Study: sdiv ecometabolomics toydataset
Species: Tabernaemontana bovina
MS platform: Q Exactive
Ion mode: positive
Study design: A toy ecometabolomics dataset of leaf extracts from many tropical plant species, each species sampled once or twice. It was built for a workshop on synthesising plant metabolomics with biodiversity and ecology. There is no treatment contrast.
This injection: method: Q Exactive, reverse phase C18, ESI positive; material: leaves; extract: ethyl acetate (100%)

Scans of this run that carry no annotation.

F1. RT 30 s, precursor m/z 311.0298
* 56.966 <13>
* 129.023 <5>
* 134.979 <1>
* 147.033 <9>
* 155.002 <10>
* 165.044 <1>
* 172.953 <1>
* 173.012 <82>
* 190.964 <2>
* 191.023 <100>
* 209.033 <6>
* 233.015 <68>
* 251.026 <40>

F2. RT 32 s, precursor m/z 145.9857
* 56.966 <1>
* 62.019 <5>
* 62.991 <1>
* 64.015 <1>
* 76.999 <2>
* 78.014 <2>
* 79.022 <5>
* 81.018 <1>
* 86.004 <11>
* 95.009 <9>
* 97.995 <2>
* 107.000 <6>
* 108.995 <2>
* 116.006 <100>
* 118.001 <1>
* 122.006 <1>
* 123.992 <2>
* 124.990 <4>
* 125.011 <26>
* 134.920 <1>

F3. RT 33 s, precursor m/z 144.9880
* 55.935 <1>
* 61.012 <8>
* 62.019 <100>
* 63.023 <1>
* 63.999 <3>
* 70.959 <3>
* 71.930 <1>
* 72.045 <1>
* 72.938 <3>
* 79.022 <84>
* 80.025 <1>
* 86.097 <1>
* 90.948 <4>
* 100.076 <8>
* 105.981 <1>
* 114.987 <20>
* 116.910 <7>
* 123.992 <86>
* 132.997 <1>
* 134.920 <42>
* 135.928 <1>
* 137.944 <3>

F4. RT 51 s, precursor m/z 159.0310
* 55.935 <2>
* 61.011 <1>
* 63.007 <2>
* 63.999 <3>
* 65.994 <3>
* 79.022 <100>
* 80.025 <1>
* 81.018 <98>
* 116.006 <13>
* 117.003 <2>
* 118.002 <2>
* 125.011 <3>
* 128.951 <1>
* 146.962 <1>

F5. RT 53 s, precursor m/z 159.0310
* 55.935 <2>
* 61.012 <1>
* 63.007 <1>
* 63.999 <3>
* 65.994 <3>
* 79.022 <100>
* 80.025 <2>
* 81.018 <94>
* 86.004 <1>
* 116.006 <14>
* 117.003 <2>
* 118.002 <2>
* 125.011 <3>
* 128.951 <1>
* 146.962 <1>

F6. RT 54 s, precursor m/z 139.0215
* 56.966 <4>
* 76.999 <4>
* 79.022 <12>
* 86.004 <19>
* 95.009 <14>
* 97.995 <2>
* 107.000 <11>
* 107.990 <1>
* 108.995 <2>
* 116.006 <100>
* 118.001 <3>
* 120.002 <1>
* 121.040 <2>
* 125.011 <18>

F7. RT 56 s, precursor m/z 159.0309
* 55.935 <3>
* 61.012 <1>
* 63.999 <3>
* 65.994 <3>
* 79.022 <100>
* 80.025 <1>
* 81.018 <93>
* 107.000 <2>
* 116.005 <20>
* 117.003 <3>
* 118.002 <2>
* 125.011 <4>
* 126.008 <1>
* 128.951 <2>
* 135.945 <1>
* 146.962 <2>
* 153.956 <1>

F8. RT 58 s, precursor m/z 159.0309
* 55.935 <4>
* 61.012 <2>
* 63.007 <1>
* 63.999 <3>
* 65.994 <2>
* 79.022 <100>
* 80.025 <1>
* 81.018 <97>
* 86.004 <2>
* 107.000 <2>
* 116.006 <23>
* 117.003 <2>
* 118.002 <1>
* 125.011 <5>
* 128.951 <3>
* 135.946 <2>
* 146.961 <2>
* 153.956 <2>

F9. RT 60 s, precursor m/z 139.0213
* 56.966 <4>
* 76.999 <3>
* 79.022 <9>
* 86.004 <18>
* 95.009 <12>
* 97.995 <2>
* 107.000 <10>
* 107.990 <1>
* 108.995 <2>
* 116.005 <100>
* 118.001 <2>
* 121.040 <2>
* 125.011 <18>

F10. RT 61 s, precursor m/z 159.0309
* 55.935 <4>
* 61.012 <2>
* 63.007 <1>
* 63.999 <3>
* 65.994 <3>
* 79.022 <100>
* 80.025 <1>
* 81.018 <96>
* 86.004 <1>
* 95.010 <1>
* 107.000 <3>
* 116.005 <32>
* 117.003 <3>
* 118.002 <2>
* 125.011 <7>
* 126.008 <1>
* 128.951 <3>
* 135.945 <1>
* 146.961 <3>
* 153.956 <2>

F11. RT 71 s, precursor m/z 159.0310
* 55.935 <7>
* 61.012 <2>
* 63.999 <3>
* 65.994 <3>
* 72.938 <2>
* 79.022 <100>
* 80.025 <2>
* 81.018 <98>
* 86.004 <2>
* 88.969 <1>
* 90.949 <1>
* 95.009 <2>
* 97.995 <1>
* 107.000 <4>
* 114.972 <1>
* 116.006 <55>
* 117.003 <4>
* 118.002 <2>
* 125.011 <13>
* 125.961 <2>
* 128.951 <5>
* 135.945 <3>
* 146.961 <5>
* 153.956 <3>

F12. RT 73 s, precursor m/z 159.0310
* 55.935 <9>
* 61.012 <1>
* 63.007 <1>
* 63.999 <3>
* 65.994 <3>
* 72.938 <2>
* 79.022 <100>
* 80.025 <1>
* 81.018 <97>
* 86.004 <2>
* 88.969 <2>
* 90.948 <2>
* 95.009 <2>
* 97.995 <1>
* 107.000 <4>
* 107.951 <1>
* 113.096 <1>
* 114.972 <2>
* 116.006 <63>
* 117.003 <3>
* 118.002 <2>
* 125.011 <14>
* 125.961 <2>
* 128.951 <8>
* 135.945 <3>
* 146.961 <7>
* 153.956 <5>

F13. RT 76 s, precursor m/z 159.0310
* 55.935 <9>
* 61.012 <1>
* 63.007 <1>
* 63.999 <3>
* 65.994 <2>
* 72.938 <2>
* 76.999 <1>
* 79.022 <100>
* 80.025 <2>
* 81.018 <95>
* 86.004 <3>
* 88.969 <2>
* 90.948 <2>
* 95.009 <2>
* 97.995 <2>
* 107.000 <7>
* 107.951 <1>
* 114.972 <2>
* 116.006 <70>
* 117.003 <4>
* 118.002 <2>
* 125.011 <16>
* 125.961 <2>
* 128.951 <8>
* 135.945 <4>
* 146.961 <7>
* 153.956 <5>

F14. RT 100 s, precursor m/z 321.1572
* 79.022 <24>
* 84.960 <1>
* 93.070 <1>
* 99.044 <2>
* 171.092 <1>
* 180.983 <2>
* 183.092 <4>
* 184.167 <1>
* 194.096 <2>
* 211.087 <1>
* 264.138 <1>
* 293.128 <1>
* 303.150 <1>
* 307.077 <1>
* 321.160 <100>

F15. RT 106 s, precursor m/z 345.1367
* 132.081 <1>
* 158.060 <3>
* 160.076 <44>
* 186.068 <17>
* 345.136 <100>

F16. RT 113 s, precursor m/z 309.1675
* 109.065 <1>
* 227.059 <3>
* 245.069 <15>
* 249.145 <1>
* 263.080 <13>
* 291.157 <2>
* 309.167 <100>

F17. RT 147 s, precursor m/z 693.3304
* 56.969 <1>
* 172.075 <4>
* 192.193 <1>
* 208.113 <2>
* 242.081 <2>
* 265.037 <2>
* 365.191 <2>
* 383.399 <3>
* 383.439 <3>
* 460.255 <6>
* 575.300 <2>
* 604.272 <2>
* 617.311 <23>
* 675.321 <3>
* 676.325 <48>
* 677.534 <2>
* 693.324 <100>

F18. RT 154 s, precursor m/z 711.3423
* 108.081 <1>
* 122.097 <1>
* 158.061 <1>
* 160.076 <5>
* 170.061 <1>
* 262.111 <4>
* 265.133 <11>
* 267.150 <1>
* 277.134 <6>
* 279.149 <2>
* 281.133 <1>
* 281.166 <8>
* 283.145 <2>
* 291.150 <19>
* 305.130 <3>
* 309.161 <3>
* 311.175 <1>
* 323.139 <2>
* 323.176 <2>
* 365.150 <3>
* 383.161 <9>
* 383.410 <1>
* 401.173 <1>
* 411.193 <11>
* 609.308 <3>
* 656.042 <1>
* 694.335 <5>
* 711.339 <100>

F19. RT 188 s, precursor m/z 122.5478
* 56.966 <34>
* 70.014 <8>
* 79.019 <100>
* 81.018 <3>
* 85.019 <1>
* 88.024 <76>
* 97.029 <4>

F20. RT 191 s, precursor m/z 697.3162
* 99.044 <1>
* 105.070 <1>
* 130.065 <1>
* 144.081 <2>
* 160.077 <1>
* 163.111 <1>
* 168.081 <6>
* 196.076 <2>
* 214.086 <1>
* 228.102 <8>
* 237.140 <2>
* 249.140 <1>
* 251.154 <9>
* 261.140 <3>
* 275.155 <1>
* 279.150 <10>
* 289.134 <2>
* 303.152 <1>
* 307.144 <34>
* 321.161 <6>
* 329.141 <2>
* 339.171 <33>
* 347.150 <1>
* 349.192 <3>
* 367.165 <29>
* 465.396 <1>
* 604.855 <1>
* 697.315 <100>

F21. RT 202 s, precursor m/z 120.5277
* 56.966 <1>
* 61.011 <4>
* 63.998 <8>
* 76.999 <2>
* 79.022 <100>
* 80.021 <1>
* 80.025 <4>
* 86.004 <22>
* 95.009 <16>

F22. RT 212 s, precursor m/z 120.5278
* 56.966 <2>
* 61.012 <3>
* 63.999 <8>
* 76.999 <1>
* 79.022 <100>
* 80.021 <1>
* 80.025 <3>
* 86.004 <19>
* 95.009 <17>

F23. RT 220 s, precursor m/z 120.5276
* 56.966 <2>
* 61.011 <3>
* 63.999 <8>
* 76.999 <1>
* 79.022 <100>
* 80.021 <1>
* 80.025 <4>
* 86.004 <16>
* 95.009 <13>

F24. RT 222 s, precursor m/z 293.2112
* 55.055 <9>
* 67.055 <16>
* 69.034 <9>
* 79.055 <13>
* 81.070 <18>
* 91.055 <9>
* 93.070 <16>
* 95.050 <43>
* 95.086 <21>
* 105.070 <11>
* 107.086 <23>
* 109.065 <9>
* 111.081 <13>
* 119.086 <13>
* 123.080 <8>
* 125.096 <26>
* 133.101 <10>
* 135.116 <9>
* 137.096 <10>
* 145.101 <11>
* 147.116 <8>
* 149.096 <12>
* 151.112 <35>
* 159.117 <9>
* 163.111 <17>
* 223.132 <15>
* 275.200 <38>
* 293.210 <100>

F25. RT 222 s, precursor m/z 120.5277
* 56.966 <1>
* 61.011 <4>
* 63.998 <8>
* 76.999 <1>
* 79.022 <100>
* 80.021 <1>
* 80.025 <3>
* 86.004 <16>
* 95.009 <14>

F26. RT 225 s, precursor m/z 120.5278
* 56.966 <2>
* 61.011 <4>
* 63.999 <8>
* 76.999 <2>
* 79.022 <100>
* 80.021 <1>
* 80.025 <3>
* 86.004 <20>
* 95.009 <16>
* 104.014 <1>

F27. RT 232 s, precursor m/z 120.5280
* 56.966 <1>
* 61.011 <4>
* 63.999 <8>
* 76.999 <2>
* 79.022 <100>
* 80.021 <1>
* 80.025 <4>
* 86.004 <16>
* 95.009 <12>

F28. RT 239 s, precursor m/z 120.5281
* 56.966 <1>
* 61.012 <4>
* 63.999 <8>
* 76.999 <1>
* 79.022 <100>
* 80.021 <1>
* 80.025 <4>
* 86.004 <15>
* 95.010 <12>

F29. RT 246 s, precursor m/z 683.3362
* 105.071 <4>
* 168.054 <4>
* 196.112 <6>
* 202.128 <4>
* 256.134 <23>
* 295.038 <4>
* 321.161 <6>
* 353.186 <79>
* 355.202 <6>
* 522.080 <5>
* 683.333 <100>

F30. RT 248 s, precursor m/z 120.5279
* 56.966 <1>
* 61.012 <4>
* 63.999 <9>
* 76.999 <1>
* 79.022 <100>
* 80.021 <1>
* 80.026 <4>
* 86.004 <15>
* 95.010 <12>

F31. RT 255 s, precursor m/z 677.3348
* 52.898 <3>
* 53.073 <3>
* 86.058 <3>
* 309.160 <6>
* 337.155 <100>
* 369.182 <100>
* 383.381 <7>
* 383.423 <13>
* 383.473 <5>
* 431.458 <4>
* 521.831 <4>
* 577.506 <4>
* 677.330 <76>

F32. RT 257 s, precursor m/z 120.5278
* 61.012 <4>
* 63.999 <8>
* 76.999 <1>
* 79.022 <100>
* 80.021 <1>
* 80.025 <4>
* 86.004 <15>
* 95.009 <10>

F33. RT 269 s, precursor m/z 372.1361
* 68.973 <5>
* 89.954 <5>
* 269.266 <7>
* 327.079 <100>

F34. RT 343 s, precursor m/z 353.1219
* 55.055 <7>
* 57.071 <37>
* 59.991 <22>
* 72.082 <5>
* 86.097 <2>
* 88.023 <28>
* 89.043 <7>
* 116.054 <100>
* 128.144 <3>
* 130.069 <2>
* 148.025 <11>
* 172.116 <97>
* 204.088 <29>

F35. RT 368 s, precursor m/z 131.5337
* 72.082 <1>
* 78.999 <3>
* 85.077 <2>
* 86.061 <1>
* 88.005 <70>
* 97.010 <100>
* 100.015 <3>
* 100.076 <2>
* 106.015 <11>
* 111.021 <8>
* 115.965 <17>
* 116.973 <7>

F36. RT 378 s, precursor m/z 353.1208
* 50.940 <3>
* 57.071 <42>
* 59.991 <23>
* 88.022 <19>
* 89.043 <5>
* 97.120 <3>
* 116.053 <100>
* 127.856 <4>
* 148.026 <4>
* 167.915 <3>
* 172.116 <90>
* 204.087 <31>
* 321.161 <6>

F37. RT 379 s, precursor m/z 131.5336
* 72.081 <2>
* 78.999 <3>
* 85.077 <4>
* 86.061 <2>
* 88.005 <80>
* 97.010 <100>
* 100.015 <2>
* 100.076 <4>
* 106.015 <9>
* 111.020 <6>
* 115.964 <18>
* 116.972 <6>

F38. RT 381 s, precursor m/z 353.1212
* 55.055 <4>
* 57.071 <39>
* 59.991 <20>
* 88.022 <27>
* 89.043 <6>
* 116.053 <100>
* 148.025 <7>
* 172.116 <85>
* 204.088 <36>
* 321.160 <13>

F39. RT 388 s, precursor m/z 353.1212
* 55.055 <4>
* 57.071 <38>
* 59.991 <20>
* 88.022 <23>
* 116.053 <88>
* 117.050 <3>
* 148.025 <4>
* 172.116 <100>
* 188.227 <3>
* 204.088 <32>
* 321.158 <5>
* 344.068 <3>

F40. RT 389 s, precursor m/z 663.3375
* 55.072 <2>
* 316.891 <3>
* 383.296 <3>
* 383.340 <12>
* 383.385 <8>
* 446.328 <2>
* 535.962 <3>
* 543.389 <11>
* 553.900 <3>
* 663.338 <100>

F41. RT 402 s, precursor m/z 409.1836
* 55.055 <4>
* 57.071 <44>
* 59.991 <17>
* 89.043 <5>
* 116.053 <64>
* 128.143 <1>
* 172.116 <100>
* 204.088 <20>

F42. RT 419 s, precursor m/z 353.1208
* 55.055 <5>
* 57.071 <38>
* 59.991 <23>
* 64.972 <2>
* 65.961 <2>
* 72.082 <5>
* 80.948 <3>
* 88.022 <30>
* 89.042 <5>
* 90.977 <3>
* 100.076 <3>
* 107.967 <2>
* 116.053 <100>
* 128.143 <3>
* 148.025 <8>
* 172.116 <89>
* 204.087 <34>
* 321.158 <3>
* 332.917 <2>

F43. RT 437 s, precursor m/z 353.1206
* 55.055 <3>
* 57.071 <35>
* 59.991 <22>
* 68.928 <2>
* 72.081 <4>
* 88.022 <26>
* 89.042 <4>
* 116.053 <100>
* 130.069 <2>
* 148.025 <11>
* 162.964 <2>
* 172.115 <92>
* 204.088 <30>
* 218.763 <2>
* 242.194 <2>
* 321.160 <3>

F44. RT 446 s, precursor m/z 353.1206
* 52.998 <2>
* 55.055 <4>
* 57.071 <44>
* 59.991 <17>
* 60.054 <2>
* 72.082 <4>
* 88.022 <29>
* 89.042 <4>
* 101.993 <2>
* 116.053 <100>
* 128.144 <3>
* 148.025 <10>
* 172.115 <91>
* 204.087 <33>
* 297.054 <3>
* 321.158 <3>

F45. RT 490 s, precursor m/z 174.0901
* 65.027 <10>
* 67.038 <2>
* 79.043 <3>
* 92.037 <36>
* 106.053 <9>
* 107.048 <3>
* 111.056 <29>
* 132.056 <5>
* 132.081 <2>
* 133.064 <100>
* 134.072 <3>
* 147.079 <4>
* 147.867 <3>
* 174.090 <95>

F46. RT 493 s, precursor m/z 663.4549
* 57.071 <27>
* 62.002 <3>
* 85.883 <3>
* 164.022 <3>
* 176.966 <3>
* 235.132 <3>
* 251.048 <3>
* 327.079 <58>
* 383.142 <52>
* 383.253 <3>
* 383.313 <5>
* 383.357 <14>
* 383.402 <7>
* 439.204 <75>
* 439.263 <3>
* 495.199 <5>
* 495.268 <100>
* 551.330 <32>
* 607.392 <47>
* 663.458 <55>

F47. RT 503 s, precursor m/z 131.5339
* 57.071 <3>
* 58.074 <2>
* 74.097 <3>
* 75.101 <3>
* 79.000 <3>
* 85.077 <15>
* 88.005 <86>
* 91.030 <4>
* 97.010 <100>
* 100.015 <3>
* 100.076 <2>
* 106.015 <11>
* 111.021 <6>
* 115.965 <19>
* 116.973 <6>
